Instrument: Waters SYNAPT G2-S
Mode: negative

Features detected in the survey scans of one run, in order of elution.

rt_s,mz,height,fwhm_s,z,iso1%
398,519.060,4.3e2,27,-,-
398,511.255,3.0e2,11,-,-
399,288.128,4.5e3,6,1,19
399,270.171,4.1e3,4,1,16
399,345.229,2.4e3,4,-,-
399,513.142,2.3e3,4,-,-
399,509.277,1.6e3,3,-,-
399,327.109,1.2e3,17,-,-
399,367.212,6.9e2,8,-,-
399,362.069,6.7e2,7,-,-
399,331.120,6.4e2,3,-,-
399,341.198,3.9e2,27,-,-
399,521.164,3.7e2,9,-,-
400,157.123,2.6e3,4,-,-
400,271.155,1.7e3,4,-,-
400,365.162,1.4e3,4,-,-
400,377.156,1.1e3,3,-,-
400,351.052,1.0e3,4,-,-
400,425.216,7.3e2,11,1,37
400,351.018,5.9e2,15,-,-
400,421.164,5.8e2,6,-,-
400,285.076,5.6e2,9,-,-
400,259.029,5.2e2,7,-,-
400,350.165,5.2e2,8,-,-
400,387.164,5.1e2,7,-,-
400,373.260,4.8e2,17,-,-
400,378.158,4.7e2,11,-,-
400,461.241,4.1e2,7,-,-
401,226.145,2.7e3,4,-,-
401,273.077,2.3e3,10,1,18
401,279.124,2.0e3,12,1,20
401,263.129,1.7e3,4,-,-
401,246.116,9.8e2,5,-,-
401,179.107,9.4e2,4,-,-
401,273.171,8.3e2,6,-,-
401,344.081,7.2e2,4,-,-
401,209.118,5.5e2,13,-,-
401,351.109,5.2e2,16,-,-
401,1117.509,5.0e2,6,-,-
401,430.203,4.9e2,6,-,-
401,447.225,4.7e2,8,-,-
401,317.033,3.3e2,10,-,-
402,417.214,4.6e3,3,1,17
402,238.109,4.3e3,4,-,-
402,385.187,3.8e3,3,-,-
402,525.036,3.3e3,64,1,27
402,503.191,1.7e3,4,-,-
402,404.175,1.7e3,7,-,-
402,509.240,1.5e3,4,-,-
402,267.160,1.5e3,8,-,-
402,402.171,1.4e3,6,-,-
402,385.087,1.2e3,7,-,-
402,415.098,9.1e2,7,1,27
402,456.224,5.2e2,6,-,-
402,392.992,4.5e2,5,-,-
402,495.261,3.8e2,12,-,-
402,443.190,3.6e2,4,-,-
402,284.152,3.2e2,5,-,-
404,429.213,3.0e3,4,-,-
404,265.144,2.6e3,3,-,-
404,405.264,1.3e3,5,-,-
404,502.327,1.0e3,7,-,-
404,278.140,7.9e2,4,-,-
404,241.144,6.5e2,5,-,-
404,407.173,5.5e2,13,-,-
404,307.120,4.2e2,22,-,-
404,447.208,3.7e2,12,-,-
404,351.217,3.1e2,8,-,-
405,299.096,1.7e3,9,-,-
405,397.060,1.6e3,9,1,26
405,252.160,1.3e3,3,-,-
405,539.251,8.8e2,7,1,30
405,298.054,5.3e2,9,-,-
405,602.231,5.3e2,14,-,-
405,443.227,5.2e2,28,-,-
405,403.196,4.7e2,7,-,-
405,666.320,4.3e2,10,-,-
405,383.027,3.2e2,11,-,-
405,403.271,2.9e2,4,-,-
406,367.140,1.6e3,11,1,19
406,178.984,1.3e3,5,-,-
406,248.130,8.7e2,7,-,-
406,436.073,6.4e2,6,-,-
406,368.153,6.3e2,7,-,-
406,469.207,6.1e2,19,-,-
406,483.189,4.8e2,8,-,-
406,257.139,3.5e2,7,-,-
407,403.234,5.2e3,5,1,21
407,268.156,3.1e3,6,-,-
407,345.157,1.6e3,8,-,-
407,363.218,1.3e3,5,-,-
407,241.018,7.3e2,12,-,-
407,366.196,5.8e2,6,-,-
407,239.130,5.4e2,8,-,-
407,339.182,4.6e2,21,-,-
407,383.207,4.5e2,30,-,-
407,397.188,3.5e2,13,-,-
408,429.178,5.0e3,5,-,-
408,212.129,4.4e3,5,-,-
408,599.345,2.5e3,4,-,-
408,456.171,1.7e3,8,1,35
408,544.296,1.6e3,7,1,27
408,363.148,1.6e3,6,-,-
408,377.176,1.2e3,6,-,-
408,621.327,9.7e2,5,-,-
408,276.128,7.4e2,14,-,-
408,497.240,6.2e2,10,-,-
408,651.308,6.2e2,5,-,-
408,551.324,4.9e2,17,-,-
408,367.180,4.6e2,6,-,-
408,365.195,4.4e2,13,-,-
409,501.323,4.1e3,6,-,-
409,257.082,2.0e3,6,-,-
409,314.105,1.0e3,4,-,-
409,391.176,7.1e2,7,-,-
409,208.098,6.5e2,7,-,-
409,409.190,5.8e2,16,-,-
409,493.243,4.5e2,11,-,-
409,322.050,4.2e2,13,-,-
409,441.214,4.1e2,20,-,-
409,503.251,3.9e2,8,-,-
409,364.182,3.7e2,9,-,-
409,395.009,3.5e2,12,-,-
409,200.498,3.2e2,27,-,-
410,341.161,4.5e3,3,-,-
410,328.123,3.4e3,3,-,-
410,294.111,3.3e3,6,-,-
410,487.308,3.1e3,8,1,28
410,330.138,2.0e3,6,-,-
410,429.214,2.0e3,4,-,-
410,296.188,1.7e3,6,-,-
410,162.023,1.4e3,5,-,-
410,454.156,1.3e3,4,-,-
410,356.152,8.3e2,7,-,-
410,318.138,5.8e2,12,-,-
410,397.222,5.8e2,7,-,-
410,535.054,4.8e2,47,-,-
410,311.151,4.6e2,4,-,-
410,247.100,4.3e2,27,-,-
410,317.071,4.3e2,7,-,-
410,385.224,2.9e2,9,-,-
411,327.218,3.2e3,10,1,25
411,439.197,1.9e3,9,-,-
411,417.214,1.5e3,3,-,-
411,213.150,1.4e3,4,-,-
411,319.122,1.0e3,21,-,-
411,211.134,6.2e2,4,-,-
411,390.196,3.6e2,10,-,-
411,977.441,3.5e2,20,-,-
411,388.180,3.0e2,18,-,-
412,955.457,5.4e3,8,-,-
412,157.087,3.3e3,9,-,-
412,399.203,2.9e3,4,-,-
412,553.103,2.0e3,28,1,30
412,475.269,1.9e3,3,1,21
412,500.227,1.4e3,16,2,44
412,551.252,1.3e3,7,-,-
412,269.176,1.2e3,3,-,-
412,251.127,1.1e3,5,-,-
412,541.268,9.6e2,6,-,-
412,431.230,8.1e2,11,-,-
412,294.133,7.5e2,6,-,-
412,263.131,6.7e2,6,-,-
412,348.186,6.1e2,5,-,-
412,457.209,6.1e2,5,-,-
412,467.192,4.4e2,13,-,-
412,527.233,4.3e2,6,-,-
412,449.222,4.2e2,15,-,-
413,513.072,2.8e3,56,-,-
413,547.241,1.6e3,3,-,-
413,201.113,1.4e3,5,-,-
413,376.998,1.4e3,9,1,25
413,429.251,9.8e2,6,-,-
413,427.237,7.9e2,4,-,-
413,957.463,6.5e2,15,-,-
413,293.104,5.3e2,10,-,-
413,413.173,4.7e2,9,-,-
413,180.912,4.2e2,69,-,-
413,425.218,3.2e2,5,-,-
414,793.441,5.6e3,3,-,-
414,300.125,1.8e3,5,-,-
414,228.160,7.1e2,7,-,-
414,262.146,6.2e2,4,-,-
414,353.048,3.9e2,6,-,-
414,225.074,3.8e2,12,-,-
416,275.006,3.7e3,11,1,13
416,381.192,1.7e3,17,1,23
416,252.043,1.3e3,5,-,-
416,283.155,8.3e2,4,-,-
416,500.728,7.1e2,22,2,63
416,297.040,6.2e2,9,-,-
416,463.203,6.1e2,8,-,-
416,257.176,3.3e2,5,-,-
417,289.021,3.1e3,19,1,13
417,266.140,2.9e3,7,1,26
417,417.213,1.5e3,6,-,-
417,271.155,1.4e3,5,-,-
417,301.082,1.4e3,9,-,-
417,347.166,1.2e3,8,-,-
417,514.075,7.4e2,29,1,48
417,236.130,3.9e2,13,-,-
417,359.188,3.7e2,6,-,-
417,503.299,3.1e2,4,-,-
417,228.010,2.9e2,12,-,-
418,258.171,5.3e3,7,-,-
418,319.176,3.7e3,4,-,-
418,277.021,1.4e3,10,-,-
418,393.156,8.5e2,7,-,-
418,395.140,7.0e2,9,-,-
418,211.098,4.8e2,5,-,-
419,283.062,4.7e3,8,1,17
419,547.241,1.8e3,8,1,18
419,351.219,8.3e2,6,-,-
419,351.054,7.4e2,10,-,-
419,367.177,6.3e2,18,-,-
419,371.208,5.5e2,10,-,-
419,202.984,4.4e2,11,-,-
419,395.009,3.4e2,11,-,-
419,311.113,3.0e2,10,-,-
420,427.072,2.9e3,8,1,20
420,401.220,2.6e3,5,-,-
420,349.040,1.3e3,9,-,-
420,141.973,1.1e3,10,-,-
420,331.249,7.8e2,5,-,-
420,397.061,6.8e2,6,-,-
420,361.003,6.4e2,7,-,-
420,347.187,5.2e2,7,-,-
420,183.000,4.5e2,12,-,-
420,421.101,3.3e2,8,-,-
421,453.287,4.3e3,3,1,21
421,443.231,7.9e2,7,-,-
421,231.033,7.7e2,12,-,-
421,268.037,7.5e2,10,-,-
421,251.096,6.5e2,12,-,-
421,323.152,6.4e2,10,-,-
421,150.019,5.0e2,6,-,-
421,369.156,5.0e2,5,-,-
421,257.013,4.6e2,14,-,-
421,381.030,4.0e2,20,-,-
421,293.105,3.7e2,4,-,-
421,259.011,3.4e2,7,-,-
422,288.001,2.8e3,10,1,14
422,301.166,1.0e3,4,-,-
422,353.199,8.0e2,5,-,-
422,273.078,4.2e2,16,-,-
422,395.173,4.2e2,3,-,-
422,370.172,4.0e2,9,-,-
422,666.318,3.5e2,7,-,-
422,367.014,3.3e2,8,-,-
423,471.313,4.7e3,5,1,29
423,514.286,4.1e3,8,1,41
423,310.203,3.0e3,4,-,-
423,328.123,2.5e3,7,1,21
423,178.124,1.8e3,3,-,-
423,290.143,1.5e3,9,-,-
423,499.308,1.2e3,8,-,-
423,291.074,1.1e3,3,-,-
423,653.265,1.0e3,7,1,54
423,346.170,4.9e2,8,-,-
423,283.119,4.3e2,7,-,-
423,348.182,3.1e2,10,-,-
424,250.145,1.8e3,12,1,24
424,252.043,1.0e3,9,-,-
424,254.997,9.8e2,8,-,-
424,181.160,8.2e2,3,-,-
424,239.166,7.7e2,4,-,-
424,387.165,6.2e2,7,-,-
424,314.107,6.1e2,14,-,-
424,178.985,4.7e2,4,-,-
424,325.202,4.2e2,43,-,-
424,175.040,3.2e2,7,-,-
424,391.011,3.2e2,8,-,-
424,299.094,3.1e2,7,-,-
425,267.067,2.3e3,8,1,20
425,393.030,7.5e2,10,1,30
425,273.117,5.3e2,13,-,-
425,207.139,5.1e2,3,-,-
425,258.992,4.9e2,115,-,-
425,503.338,3.9e2,6,-,-
426,308.127,1.6e3,6,-,-
426,487.307,1.4e3,8,-,-
426,314.054,7.6e2,6,-,-
426,555.050,4.3e2,11,-,-
426,397.187,3.1e2,4,-,-
428,362.983,6.0e2,9,-,-
428,169.123,5.5e2,5,-,-
428,309.207,4.2e2,11,-,-
428,321.133,4.1e2,24,-,-
428,588.213,4.0e2,30,-,-
428,356.155,3.6e2,7,-,-
428,295.119,3.6e2,9,-,-
428,478.213,3.2e2,11,-,-
429,270.172,5.3e3,7,-,-
429,349.166,2.5e3,16,1,26
429,285.040,1.4e3,12,1,14
429,268.156,1.1e3,5,-,-
429,377.034,1.1e3,8,1,28
429,413.219,6.8e2,7,-,-
429,384.162,6.7e2,7,-,-
429,227.129,5.4e2,13,-,-
429,297.079,5.2e2,6,-,-
429,283.026,4.8e2,10,-,-
429,322.116,4.4e2,6,-,-
429,312.127,4.0e2,7,-,-
430,329.234,3.7e3,10,1,15
430,195.139,2.9e3,5,-,-
430,473.328,2.7e3,8,1,36
430,264.124,2.1e3,4,-,-
430,226.145,1.9e3,5,-,-
430,295.156,1.8e3,6,1,29
430,364.998,1.5e3,11,1,25
430,207.070,1.4e3,12,-,-
430,411.203,1.1e3,6,-,-
430,365.198,7.9e2,12,-,-
430,451.269,7.0e2,6,-,-
430,353.034,6.2e2,9,-,-
430,327.051,6.1e2,10,-,-
430,496.274,5.6e2,9,-,-
430,547.019,5.5e2,30,-,-
430,499.177,4.0e2,16,-,-
430,267.028,3.1e2,7,-,-
431,225.150,5.3e3,3,-,-
431,344.154,2.6e3,13,-,-
431,315.181,1.7e3,7,-,-
431,353.125,1.5e3,14,1,31
431,307.192,9.6e2,6,-,-
431,174.956,9.3e2,30,-,-
431,470.187,8.3e2,9,1,48
431,411.979,6.2e2,34,-,-
432,238.145,4.4e3,4,-,-
432,253.145,3.8e3,10,1,17
432,487.308,1.3e3,5,-,-
432,425.182,9.8e2,9,-,-
432,533.233,8.7e2,6,1,28
432,383.028,6.1e2,11,-,-
432,353.198,5.6e2,5,-,-
432,302.144,4.6e2,15,-,-
432,293.139,4.3e2,7,-,-
432,343.142,3.9e2,27,-,-
432,209.155,3.9e2,15,-,-
432,367.178,3.0e2,11,-,-
433,380.975,3.9e3,9,1,19
433,284.033,2.6e3,10,-,-
433,309.134,1.6e3,11,1,21
433,461.257,1.0e3,3,-,-
433,395.208,8.3e2,6,-,-
433,407.173,8.0e2,6,-,-
433,301.017,7.3e2,8,-,-
433,406.269,5.4e2,11,-,-
433,223.134,5.1e2,10,-,-
433,193.090,4.3e2,11,-,-
433,304.068,3.2e2,6,-,-
434,333.192,2.2e3,4,-,-
434,243.160,1.2e3,6,-,-
434,323.186,5.3e2,9,-,-
434,400.997,5.2e2,12,-,-
434,292.155,5.0e2,6,-,-
434,413.038,4.6e2,7,-,-
435,519.325,1.7e3,4,-,-
435,342.139,1.6e3,24,-,-
435,270.053,1.2e3,3,-,-
435,377.234,8.0e2,4,-,-
435,393.155,7.5e2,6,-,-
435,263.129,7.2e2,10,-,-
435,309.171,5.4e2,4,-,-
435,291.147,3.3e2,7,-,-
435,376.997,3.2e2,7,-,-
436,240.160,3.0e3,4,-,-
436,228.160,2.4e3,6,1,9
436,399.203,1.1e3,3,-,-
436,417.196,4.2e2,4,-,-
436,450.209,3.8e2,6,-,-
436,499.221,3.5e2,11,-,-
437,471.312,2.4e3,4,-,-
437,283.062,1.4e3,4,-,-
437,369.193,1.3e3,6,1,28
437,349.040,1.3e3,8,1,21
437,253.051,8.0e2,6,1,18
437,130.966,4.8e2,35,-,-
437,387.146,3.9e2,10,-,-
437,335.150,3.0e2,10,-,-
438,413.182,5.6e3,5,-,-
438,226.145,4.8e3,4,-,-
438,252.161,2.8e3,5,-,-
438,485.292,2.1e3,4,-,-
438,365.197,1.9e3,9,1,19
438,243.160,1.8e3,5,-,-
438,309.102,1.5e3,12,1,19
438,253.108,7.6e2,7,-,-
438,481.173,7.4e2,7,1,33
438,279.161,7.1e2,11,-,-
438,313.111,7.0e2,10,-,-
438,223.171,6.4e2,4,-,-
438,296.187,5.4e2,16,-,-
438,297.041,4.9e2,6,-,-
438,313.062,3.4e2,16,-,-
438,422.983,3.4e2,18,-,-
440,363.182,5.1e3,18,1,20
440,453.286,2.0e3,4,-,-
440,329.107,1.2e3,10,1,27
